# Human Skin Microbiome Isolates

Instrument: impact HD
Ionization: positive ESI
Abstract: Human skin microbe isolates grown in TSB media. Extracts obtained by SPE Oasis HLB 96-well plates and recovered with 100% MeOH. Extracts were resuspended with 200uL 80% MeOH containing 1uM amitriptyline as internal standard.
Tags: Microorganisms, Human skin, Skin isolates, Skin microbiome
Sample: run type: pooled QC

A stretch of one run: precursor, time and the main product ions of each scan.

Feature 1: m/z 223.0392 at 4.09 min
++++ above 50% of base peak: 148.991, 207.017, 208.995, 210.108 | +++ 15-50%: 98.948, 130.978, 167.002, 169.019, 190.982, 192.981, 194.979, 195.084, 208.017, 210.993

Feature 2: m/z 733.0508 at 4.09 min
++++ above 50% of base peak: 377.009, 622.028, 644.011 | +++ 15-50%: 130.979, 148.991, 167.003, 386.014, 602.021, 623.029 | ++ 4-15%: 120.057, 150.986, 169.000, 185.015, 645.002

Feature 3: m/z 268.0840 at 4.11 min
++++ above 50% of base peak: 184.094, 212.090, 268.084 | +++ 15-50%: 148.992 | ++ 4-15%: 130.979, 132.940, 150.950, 167.003, 176.989, 185.098, 213.096 | + below 4%: 119.063, 151.956, 195.000

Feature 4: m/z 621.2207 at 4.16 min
++++ above 50% of base peak: 322.095 | +++ 15-50%: 323.099, 540.004 | ++ 4-15%: 477.985, 558.015 | + below 4%: 324.101, 331.945, 393.964, 413.971, 415.966, 455.983, 475.990, 541.007

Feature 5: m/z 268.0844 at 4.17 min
++++ above 50% of base peak: 184.094, 212.091, 268.084 | ++ 4-15%: 185.098, 213.095 | + below 4%: 130.979, 156.060, 240.087

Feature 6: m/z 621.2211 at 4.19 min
++++ above 50% of base peak: 322.095 | +++ 15-50%: 323.099, 540.004 | ++ 4-15%: 393.964, 455.983, 475.990, 477.985, 558.015 | + below 4%: 324.101, 331.944, 413.971, 415.967, 541.008

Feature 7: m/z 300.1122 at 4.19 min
++++ above 50% of base peak: 268.084 | +++ 15-50%: 212.091, 269.088 | ++ 4-15%: 184.094, 286.096 | + below 4%: 213.094

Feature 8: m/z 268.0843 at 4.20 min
++++ above 50% of base peak: 184.094, 212.091, 268.084 | ++ 4-15%: 156.060, 185.097, 196.095, 213.094 | + below 4%: 130.979, 148.992, 167.002, 240.091

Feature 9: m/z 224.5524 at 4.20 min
++++ above 50% of base peak: 149.001 | +++ 15-50%: 130.980, 158.003, 167.002 | ++ 4-15%: 86.946, 98.950, 116.959, 121.010, 134.986, 139.981, 150.005, 164.967, 208.994, 212.088

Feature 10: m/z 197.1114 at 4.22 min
++++ above 50% of base peak: 124.089, 154.053 | +++ 15-50%: 70.036, 72.051, 98.035, 98.950, 116.962, 134.973, 150.949, 152.987, 169.114, 197.112 | ++ 4-15%: 141.118, 155.055

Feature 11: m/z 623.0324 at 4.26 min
++++ above 50% of base peak: 540.004, 623.031 | +++ 15-50%: 393.964, 455.983, 475.990, 477.985, 558.015 | ++ 4-15%: 289.932, 331.945, 351.952, 413.971, 415.967, 457.978, 541.007

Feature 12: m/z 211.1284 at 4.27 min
++++ above 50% of base peak: 70.036, 98.034, 138.106, 154.054, 211.127 | +++ 15-50%: 72.016, 86.069, 114.068, 153.044, 183.130 | ++ 4-15%: 127.062, 148.992, 155.059, 155.137

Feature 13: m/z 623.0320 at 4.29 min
++++ above 50% of base peak: 540.004, 623.032 | +++ 15-50%: 393.964, 455.983, 475.990, 477.986, 558.015 | ++ 4-15%: 289.932, 331.944, 351.952, 413.971, 415.967, 457.980, 541.006

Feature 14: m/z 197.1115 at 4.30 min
++++ above 50% of base peak: 70.036, 98.950, 154.053 | +++ 15-50%: 72.052, 98.033, 116.962, 124.089, 124.996, 141.118, 150.948, 152.987, 169.115, 197.112 | ++ 4-15%: 153.046

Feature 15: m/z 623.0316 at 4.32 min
++++ above 50% of base peak: 540.004, 623.032 | +++ 15-50%: 393.964, 455.983, 475.989, 477.985, 558.015 | ++ 4-15%: 289.932, 331.944, 351.952, 413.971, 415.967, 457.978, 541.006

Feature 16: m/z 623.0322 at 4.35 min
++++ above 50% of base peak: 540.005, 623.032 | +++ 15-50%: 393.964, 455.983, 475.990, 477.986, 558.016 | ++ 4-15%: 289.933, 331.945, 351.952, 413.971, 415.967, 457.979, 541.007

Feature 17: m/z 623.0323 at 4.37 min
++++ above 50% of base peak: 540.004, 623.032 | +++ 15-50%: 393.964, 455.983, 475.990, 477.986, 558.015 | ++ 4-15%: 289.932, 331.945, 351.952, 413.971, 415.967, 457.980, 541.006

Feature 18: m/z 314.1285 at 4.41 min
++++ above 50% of base peak: 268.085 | +++ 15-50%: 269.088 | ++ 4-15%: 184.094, 212.091, 286.096 | + below 4%: 213.094, 270.091

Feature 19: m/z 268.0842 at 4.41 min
++++ above 50% of base peak: 184.094, 212.091, 268.084 | ++ 4-15%: 185.098, 213.094 | + below 4%: 156.061, 196.095, 240.088

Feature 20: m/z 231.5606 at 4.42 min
++++ above 50% of base peak: 130.979, 148.990, 167.003, 184.095, 212.091 | +++ 15-50%: 98.950, 164.963, 213.097 | ++ 4-15%: 72.910, 123.001, 134.949, 190.032, 198.019

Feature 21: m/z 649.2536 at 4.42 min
++++ above 50% of base peak: 336.113, 337.115 | +++ 15-50%: 342.109 | ++ 4-15%: 333.104, 338.118, 489.674 | + below 4%: 308.079, 328.092, 336.354, 490.176

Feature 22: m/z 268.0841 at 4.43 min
++++ above 50% of base peak: 184.094, 212.091, 268.084 | ++ 4-15%: 185.098, 213.095 | + below 4%: 156.061, 196.095, 240.088

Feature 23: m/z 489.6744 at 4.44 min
++++ above 50% of base peak: 342.109 | +++ 15-50%: 328.093, 333.104 | ++ 4-15%: 268.085, 314.077, 319.087, 343.111, 489.674 | + below 4%: 329.095, 334.102, 344.106, 388.100

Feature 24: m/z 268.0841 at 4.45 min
++++ above 50% of base peak: 184.094, 212.091, 268.084 | ++ 4-15%: 185.097, 213.095 | + below 4%: 156.061, 196.095, 240.088

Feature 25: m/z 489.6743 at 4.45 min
++++ above 50% of base peak: 342.108 | +++ 15-50%: 328.092, 333.104 | ++ 4-15%: 268.085, 314.076, 319.088, 343.111, 489.674 | + below 4%: 329.095, 334.099, 344.106, 388.100

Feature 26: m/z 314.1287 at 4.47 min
++++ above 50% of base peak: 268.084 | +++ 15-50%: 269.088 | ++ 4-15%: 184.094, 212.091, 286.096 | + below 4%: 213.094

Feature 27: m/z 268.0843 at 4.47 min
++++ above 50% of base peak: 184.094, 212.091, 268.084 | ++ 4-15%: 185.097, 213.094 | + below 4%: 156.061, 168.061, 196.095, 240.088

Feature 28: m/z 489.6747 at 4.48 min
++++ above 50% of base peak: 342.108 | +++ 15-50%: 328.093 | ++ 4-15%: 268.085, 314.077, 319.087, 329.095, 333.103, 343.112, 489.673 | + below 4%: 334.101, 344.105, 388.098, 416.092

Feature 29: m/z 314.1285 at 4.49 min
++++ above 50% of base peak: 268.084 | +++ 15-50%: 269.088 | ++ 4-15%: 184.094, 212.091, 286.096 | + below 4%: 213.095, 287.099

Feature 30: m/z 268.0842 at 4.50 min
++++ above 50% of base peak: 184.094, 212.091, 268.084 | ++ 4-15%: 156.061, 185.098, 213.095 | + below 4%: 130.979, 148.992, 167.005, 168.061, 184.061, 196.094, 197.065, 240.088

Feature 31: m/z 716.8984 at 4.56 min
++++ above 50% of base peak: 176.019, 247.060 | +++ 15-50%: 86.069, 129.079, 187.127, 201.107, 219.063, 229.102, 284.150, 286.128, 318.102, 336.109, 415.121, 433.133

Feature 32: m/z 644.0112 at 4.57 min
++++ above 50% of base peak: 336.111 | +++ 15-50%: 129.080, 644.005 | ++ 4-15%: 86.069, 120.056, 130.980, 148.990, 150.987, 168.999, 231.101, 268.089, 375.200, 484.232

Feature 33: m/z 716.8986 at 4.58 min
++++ above 50% of base peak: 176.019, 247.060 | +++ 15-50%: 86.069, 129.079, 148.023, 201.107, 219.064, 229.104, 318.104, 369.133, 433.135 | ++ 4-15%: 286.128, 300.145, 336.111

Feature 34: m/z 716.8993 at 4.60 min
++++ above 50% of base peak: 176.019, 247.062 | +++ 15-50%: 86.070, 129.079, 201.107, 219.063, 286.129, 318.104, 433.135 | ++ 4-15%: 177.022, 229.103, 258.095, 284.150, 415.126

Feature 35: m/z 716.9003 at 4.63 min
++++ above 50% of base peak: 176.019, 201.107, 247.061 | +++ 15-50%: 86.070, 129.079, 199.163, 219.063, 229.104, 258.093, 286.127, 300.145, 318.103, 415.123, 433.134

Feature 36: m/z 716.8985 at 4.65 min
++++ above 50% of base peak: 176.019, 247.061 | +++ 15-50%: 86.068, 129.080, 148.022, 201.106, 219.063, 229.105, 258.095, 286.128, 318.102, 369.132, 415.121, 433.134

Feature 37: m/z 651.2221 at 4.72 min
++++ above 50% of base peak: 336.112, 337.097 | +++ 15-50%: 338.099 | + below 4%: 136.053, 148.993, 339.097, 622.039

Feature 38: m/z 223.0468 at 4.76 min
++++ above 50% of base peak: 190.986, 208.996 | +++ 15-50%: 73.019, 151.003, 169.015, 207.015, 209.997 | ++ 4-15%: 130.979, 132.992, 148.975, 152.001, 170.996, 196.957, 210.997

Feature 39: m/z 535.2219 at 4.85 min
++++ above 50% of base peak: 461.184 | +++ 15-50%: 405.159, 423.167, 462.188, 479.196 | ++ 4-15%: 130.979, 167.006, 406.162, 424.171, 443.175, 463.184, 480.198 | + below 4%: 387.144, 481.199

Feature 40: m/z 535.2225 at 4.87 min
++++ above 50% of base peak: 461.184, 479.194 | +++ 15-50%: 405.155, 423.170, 443.169, 462.187, 480.199 | ++ 4-15%: 130.981, 148.991, 167.002, 406.158, 424.174, 444.179, 463.191

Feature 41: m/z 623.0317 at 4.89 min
++++ above 50% of base peak: 540.004, 623.032 | +++ 15-50%: 393.964, 455.983, 475.990, 477.985, 558.015 | ++ 4-15%: 289.932, 331.945, 351.952, 413.971, 415.967, 457.980, 541.007

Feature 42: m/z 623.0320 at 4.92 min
++++ above 50% of base peak: 540.004, 623.032 | +++ 15-50%: 393.964, 455.983, 475.990, 477.985, 558.016 | ++ 4-15%: 289.932, 331.945, 351.952, 413.971, 415.967, 457.979, 541.006

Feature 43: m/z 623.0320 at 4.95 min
++++ above 50% of base peak: 540.004, 623.032 | +++ 15-50%: 393.964, 455.984, 475.990, 477.986, 558.016 | ++ 4-15%: 289.932, 331.944, 351.952, 413.971, 415.967, 457.979, 541.007

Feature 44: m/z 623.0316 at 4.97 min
++++ above 50% of base peak: 540.004, 623.031 | +++ 15-50%: 393.964, 455.983, 475.989, 477.985, 558.015 | ++ 4-15%: 289.932, 331.944, 351.952, 413.971, 415.967, 457.978, 541.006

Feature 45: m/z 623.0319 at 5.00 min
++++ above 50% of base peak: 540.004, 623.032 | +++ 15-50%: 393.965, 455.983, 475.991, 477.986, 558.014 | ++ 4-15%: 289.932, 331.945, 351.951, 413.972, 415.966, 457.981, 541.008

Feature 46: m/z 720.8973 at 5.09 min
++++ above 50% of base peak: 176.019, 247.061 | +++ 15-50%: 86.069, 129.081, 177.022, 201.107, 219.061, 229.103, 258.096, 284.147, 286.129, 318.100, 369.133, 433.134

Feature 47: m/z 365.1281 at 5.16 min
++++ above 50% of base peak: 365.129 | ++ 4-15%: 130.979, 148.991, 163.056, 167.000, 303.123, 363.247

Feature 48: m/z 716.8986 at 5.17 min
++++ above 50% of base peak: 176.019, 247.061 | +++ 15-50%: 86.069, 129.080, 201.107, 219.064, 229.105, 318.101, 433.131 | ++ 4-15%: 189.067, 258.095, 286.126, 342.193, 369.132

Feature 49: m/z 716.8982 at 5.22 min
++++ above 50% of base peak: 176.019, 201.107, 247.061, 433.135 | +++ 15-50%: 86.069, 129.079, 219.062, 229.105, 284.150, 286.128, 318.102, 369.134, 415.125 | ++ 4-15%: 300.145

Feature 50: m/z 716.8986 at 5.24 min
++++ above 50% of base peak: 86.070, 176.019, 247.062 | +++ 15-50%: 129.079, 201.107, 219.065, 229.103, 286.128, 318.101, 415.125, 433.133 | ++ 4-15%: 258.095, 284.148, 369.130

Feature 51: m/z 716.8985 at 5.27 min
++++ above 50% of base peak: 176.019, 247.061 | +++ 15-50%: 86.069, 129.080, 201.107, 219.066, 229.105, 284.145, 286.129, 318.102, 415.122, 433.135 | ++ 4-15%: 258.096, 369.132

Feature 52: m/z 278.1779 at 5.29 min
++++ above 50% of base peak: 149.002 | ++ 4-15%: 91.027, 105.044, 117.046, 121.005, 150.007, 155.065, 191.066, 192.074, 205.083, 218.094, 233.117, 278.178 | + below 4%: 129.047

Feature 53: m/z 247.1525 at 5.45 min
++++ above 50% of base peak: 124.064 | +++ 15-50%: 98.034, 120.058, 154.053 | ++ 4-15%: 148.065, 149.070, 165.092, 167.003

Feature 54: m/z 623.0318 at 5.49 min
++++ above 50% of base peak: 540.004, 623.032 | +++ 15-50%: 393.964, 455.983, 475.990, 477.986, 558.015 | ++ 4-15%: 289.932, 331.945, 351.952, 413.972, 415.967, 457.978, 541.007

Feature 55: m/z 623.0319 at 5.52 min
++++ above 50% of base peak: 540.004, 623.031 | +++ 15-50%: 393.965, 455.982, 475.990, 477.986, 558.016 | ++ 4-15%: 289.932, 331.945, 351.952, 413.972, 415.967, 457.979, 541.007

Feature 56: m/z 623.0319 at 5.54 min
++++ above 50% of base peak: 540.004, 623.032 | +++ 15-50%: 393.964, 455.984, 475.990, 477.985, 558.016 | ++ 4-15%: 289.931, 331.945, 351.952, 413.971, 415.966, 457.979, 541.007

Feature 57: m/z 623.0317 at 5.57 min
++++ above 50% of base peak: 540.004, 623.031 | +++ 15-50%: 393.964, 455.982, 475.990, 477.986, 558.015 | ++ 4-15%: 289.932, 331.945, 351.952, 413.971, 415.966, 457.980, 541.007

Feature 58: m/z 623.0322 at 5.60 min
++++ above 50% of base peak: 540.004, 623.032 | +++ 15-50%: 393.965, 413.971, 455.983, 475.990, 477.986, 558.015 | ++ 4-15%: 289.932, 331.944, 351.953, 415.966, 457.979, 541.008

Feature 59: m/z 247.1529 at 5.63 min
++++ above 50% of base peak: 124.065 | +++ 15-50%: 120.057, 148.067, 154.053 | ++ 4-15%: 83.033, 98.035, 103.029, 107.035, 125.066, 148.991, 165.096

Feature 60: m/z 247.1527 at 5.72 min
++++ above 50% of base peak: 124.063 | +++ 15-50%: 120.056, 148.067 | ++ 4-15%: 83.034, 98.034, 121.062, 125.067, 154.055, 165.093, 166.095

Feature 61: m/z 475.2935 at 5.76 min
++++ above 50% of base peak: 251.033, 307.099, 363.164 | +++ 15-50%: 364.168 | ++ 4-15%: 252.038, 269.045, 308.103 | + below 4%: 147.096, 253.039, 309.106, 325.113, 365.168, 419.231

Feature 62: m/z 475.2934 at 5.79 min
++++ above 50% of base peak: 251.034, 307.099, 363.164 | +++ 15-50%: 308.102, 364.169 | ++ 4-15%: 252.037, 269.045 | + below 4%: 174.997, 309.104, 325.107, 365.168, 419.227

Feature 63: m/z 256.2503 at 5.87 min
++++ above 50% of base peak: 256.251 | ++ 4-15%: 74.031, 88.048, 102.066, 116.082 | + below 4%: 130.980, 148.989, 158.135

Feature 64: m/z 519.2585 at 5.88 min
++++ above 50% of base peak: 519.258 | ++ 4-15%: 307.099, 308.095, 363.163, 419.231, 516.379, 517.305, 517.378

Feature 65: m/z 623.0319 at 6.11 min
++++ above 50% of base peak: 540.004, 623.031 | +++ 15-50%: 393.964, 455.983, 475.989, 477.986, 558.015 | ++ 4-15%: 289.932, 331.944, 351.951, 413.972, 415.966, 457.979, 541.007

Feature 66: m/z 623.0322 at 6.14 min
++++ above 50% of base peak: 540.005, 623.032 | +++ 15-50%: 393.964, 413.972, 455.984, 475.990, 477.986, 558.015 | ++ 4-15%: 287.936, 289.932, 331.944, 351.952, 415.966, 541.007

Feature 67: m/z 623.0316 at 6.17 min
++++ above 50% of base peak: 540.004, 623.032 | +++ 15-50%: 393.964, 455.984, 475.990, 477.985, 558.016 | ++ 4-15%: 289.932, 331.946, 351.951, 413.971, 415.967, 457.979, 541.006

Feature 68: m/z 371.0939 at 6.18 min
++++ above 50% of base peak: 284.997, 368.417 | +++ 15-50%: 73.019, 91.030, 266.988, 268.966, 283.021, 285.996, 286.995, 299.051, 303.011, 369.423 | ++ 4-15%: 269.967, 301.050

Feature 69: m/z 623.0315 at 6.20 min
++++ above 50% of base peak: 540.004, 623.031 | +++ 15-50%: 393.964, 475.990, 477.986, 558.014 | ++ 4-15%: 289.931, 331.944, 351.952, 413.971, 415.967, 455.983, 457.979, 541.007

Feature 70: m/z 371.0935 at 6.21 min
++++ above 50% of base peak: 284.997 | +++ 15-50%: 73.018, 91.030, 167.036, 266.986, 268.967, 283.021, 285.998, 299.048, 303.010, 368.418, 369.418 | ++ 4-15%: 286.999, 300.052

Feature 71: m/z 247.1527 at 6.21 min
++++ above 50% of base peak: 124.064 | +++ 15-50%: 148.067, 154.053 | ++ 4-15%: 83.034, 107.033, 120.058, 125.066, 149.067, 165.096 | + below 4%: 66.003, 130.042, 155.056

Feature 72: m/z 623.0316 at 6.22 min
++++ above 50% of base peak: 540.004, 623.031 | +++ 15-50%: 393.964, 455.984, 475.991, 477.986, 558.014 | ++ 4-15%: 289.931, 331.945, 351.952, 413.971, 415.967, 457.980, 541.006

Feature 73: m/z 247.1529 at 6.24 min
++++ above 50% of base peak: 124.064 | +++ 15-50%: 148.066, 165.092 | ++ 4-15%: 107.036, 120.057, 125.066, 154.055 | + below 4%: 98.036

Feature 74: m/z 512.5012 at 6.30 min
++++ above 50% of base peak: 256.249, 283.252, 512.498 | +++ 15-50%: 257.256, 284.256 | ++ 4-15%: 102.067, 106.059, 265.092, 510.457

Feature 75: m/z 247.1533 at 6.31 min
++++ above 50% of base peak: 124.064 | +++ 15-50%: 148.066 | ++ 4-15%: 83.034, 98.036, 107.035, 120.058, 125.066, 154.054, 165.095 | + below 4%: 70.035, 149.068

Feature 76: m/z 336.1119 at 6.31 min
++++ above 50% of base peak: 336.112 | ++ 4-15%: 279.105, 308.079

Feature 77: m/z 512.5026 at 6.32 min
++++ above 50% of base peak: 256.251, 283.251, 512.499 | +++ 15-50%: 257.256 | ++ 4-15%: 90.951, 184.872, 228.217, 274.263, 284.255, 311.279

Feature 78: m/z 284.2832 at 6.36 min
++++ above 50% of base peak: 284.284 | ++ 4-15%: 83.058, 85.038, 88.047, 97.039, 102.066, 109.076, 111.055, 116.085, 125.073, 135.096, 144.117

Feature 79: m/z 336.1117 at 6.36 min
++++ above 50% of base peak: 336.112 | +++ 15-50%: 308.080

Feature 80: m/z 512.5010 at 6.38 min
++++ above 50% of base peak: 256.250, 283.252, 512.501 | +++ 15-50%: 257.254, 284.256 | ++ 4-15%: 109.076, 228.218, 240.949, 274.262, 371.153

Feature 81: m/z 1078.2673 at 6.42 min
++++ above 50% of base peak: 1078.270 | ++ 4-15%: 301.047, 355.065, 356.064, 357.066

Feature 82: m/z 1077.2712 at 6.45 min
++++ above 50% of base peak: 1077.269 | +++ 15-50%: 356.066 | ++ 4-15%: 299.050, 355.060, 357.055, 359.018, 360.022, 361.019, 371.096, 372.096, 430.087, 431.086, 446.116

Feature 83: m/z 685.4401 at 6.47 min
++++ above 50% of base peak: 685.436 | ++ 4-15%: 80.921, 683.593

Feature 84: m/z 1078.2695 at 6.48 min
++++ above 50% of base peak: 1078.270 | ++ 4-15%: 299.055, 355.060, 356.059, 357.058, 360.025, 371.090, 373.093, 431.092

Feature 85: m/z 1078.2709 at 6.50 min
++++ above 50% of base peak: 1078.273 | ++ 4-15%: 168.038, 355.059, 357.060, 361.015, 372.092, 447.121

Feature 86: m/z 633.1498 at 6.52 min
++++ above 50% of base peak: 633.149 | ++ 4-15%: 223.048, 357.060 | + below 4%: 225.030, 284.999, 299.055, 300.053, 355.063, 356.060, 361.018, 373.088, 510.464, 631.465, 631.520

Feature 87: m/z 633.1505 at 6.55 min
++++ above 50% of base peak: 633.150 | ++ 4-15%: 357.058 | + below 4%: 223.049, 225.046, 284.999, 286.001, 286.993, 299.050, 300.050, 355.061, 356.060, 358.062, 361.019, 631.488

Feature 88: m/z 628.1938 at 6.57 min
++++ above 50% of base peak: 299.051, 355.062 | +++ 15-50%: 223.049, 225.028, 284.998, 300.052, 356.061, 357.059, 359.020, 371.093 | ++ 4-15%: 167.035, 303.009, 373.074, 429.080

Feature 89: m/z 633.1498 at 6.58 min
++++ above 50% of base peak: 633.150 | ++ 4-15%: 356.062 | + below 4%: 223.049, 224.047, 225.030, 226.030, 284.996, 285.995, 286.995, 299.052, 301.053, 355.059, 357.060, 358.061

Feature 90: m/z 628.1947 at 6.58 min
++++ above 50% of base peak: 223.048, 299.051, 355.062 | +++ 15-50%: 225.030, 284.999, 356.062, 357.061, 359.019 | ++ 4-15%: 224.049, 281.042, 286.002, 300.054, 371.093, 373.076

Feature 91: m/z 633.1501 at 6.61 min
++++ above 50% of base peak: 633.149 | +++ 15-50%: 329.237, 631.495 | ++ 4-15%: 97.074, 109.075, 225.033, 310.298, 357.060, 373.087, 473.308, 510.458, 535.479, 630.445, 631.335
